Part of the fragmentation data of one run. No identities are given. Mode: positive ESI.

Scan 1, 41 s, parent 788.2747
m=338.1219 i=6
m=337.1255 i=17
m=336.1227 i=100
m=233.0593 i=31
m=208.0829 i=7
m=207.0799 i=66
m=190.0531 i=14
m=144.0110 i=5
m=104.0706 i=5

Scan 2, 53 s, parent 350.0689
m=240.0388 i=26
m=233.0326 i=15
m=217.0348 i=16
m=205.0174 i=19
m=203.0209 i=67
m=191.0218 i=24
m=189.0058 i=22
m=182.0144 i=19
m=167.9997 i=15
m=166.0037 i=28
m=158.9973 i=18
m=157.0503 i=25
m=157.0258 i=74
m=157.0001 i=16
m=153.0122 i=28
m=148.0211 i=22
m=143.0099 i=56
m=139.0030 i=20
m=136.0753 i=21
m=134.0057 i=29
m=129.0540 i=100
m=120.0074 i=21

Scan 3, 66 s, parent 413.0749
m=385.0871 i=10
m=319.0565 i=5
m=265.0373 i=6
m=255.0396 i=11
m=249.1236 i=21
m=241.0370 i=11
m=238.0350 i=7
m=237.0284 i=100
m=223.0282 i=10
m=220.0173 i=5
m=219.0181 i=52
m=205.0176 i=10
m=201.0057 i=14
m=189.0074 i=8
m=179.0243 i=11
m=146.9960 i=7
m=136.0648 i=8
m=128.9853 i=13
m=118.0854 i=8
m=116.9853 i=9
m=110.9746 i=8
m=98.9743 i=17

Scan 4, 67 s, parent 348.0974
m=241.0401 i=9
m=237.0284 i=19
m=223.0280 i=9
m=219.0191 i=17
m=205.0177 i=5
m=201.0087 i=4
m=156.0749 i=4
m=150.0629 i=14
m=149.0587 i=75
m=136.0776 i=5
m=132.0534 i=4
m=131.0489 i=100
m=120.0802 i=4
m=110.9740 i=6
m=104.0577 i=4
m=103.0548 i=32
m=98.9748 i=6

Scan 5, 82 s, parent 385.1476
m=385.1473 i=100
m=383.1345 i=10
m=189.0921 i=4
m=163.0415 i=4
m=161.0945 i=6
m=147.0794 i=4
m=129.1016 i=6
m=70.0658 i=3

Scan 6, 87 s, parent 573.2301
m=573.2286 i=39
m=412.1809 i=23
m=411.1784 i=100
m=250.1274 i=13
m=249.1247 i=71

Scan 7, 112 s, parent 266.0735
m=178.0580 i=13
m=177.0547 i=100
m=149.0597 i=22
m=146.0312 i=11
m=145.0281 i=82
m=117.0334 i=23

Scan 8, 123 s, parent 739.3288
m=266.1587 i=20
m=265.1554 i=100
m=248.1291 i=8
m=177.0549 i=45
m=149.0590 i=9

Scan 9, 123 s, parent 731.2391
m=618.2621 i=5
m=532.1404 i=6
m=531.1395 i=35
m=514.1276 i=21
m=513.1290 i=100
m=498.1699 i=14
m=497.1642 i=75
m=494.1495 i=16
m=421.1252 i=6
m=411.1263 i=6
m=385.0771 i=19
m=367.0686 i=5
m=259.0710 i=8
m=237.0314 i=6
m=219.0186 i=5
m=149.0607 i=23
m=129.0551 i=16
m=85.0293 i=10

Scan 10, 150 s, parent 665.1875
m=623.0319 i=14
m=622.0296 i=100
m=540.0037 i=4
m=496.1107 i=5
m=381.0732 i=5
m=347.0630 i=11
m=129.0532 i=9

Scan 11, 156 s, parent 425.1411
m=425.1437 i=100
m=293.1013 i=7
m=217.1175 i=4
m=177.0538 i=8
m=136.0759 i=5
m=129.1031 i=14
m=129.0544 i=15
m=127.0368 i=4

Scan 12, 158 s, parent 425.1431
m=425.1429 i=100
m=136.0761 i=5
m=129.1018 i=8
m=129.0557 i=11
m=127.0381 i=7
m=120.0813 i=5
m=91.0534 i=5

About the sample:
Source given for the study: food metagenome
MS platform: maXis
Material: food and beverage
Method: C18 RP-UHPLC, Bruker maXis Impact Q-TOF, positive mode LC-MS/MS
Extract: ethanol
Data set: Global Foodomics dataset 3500
Accession: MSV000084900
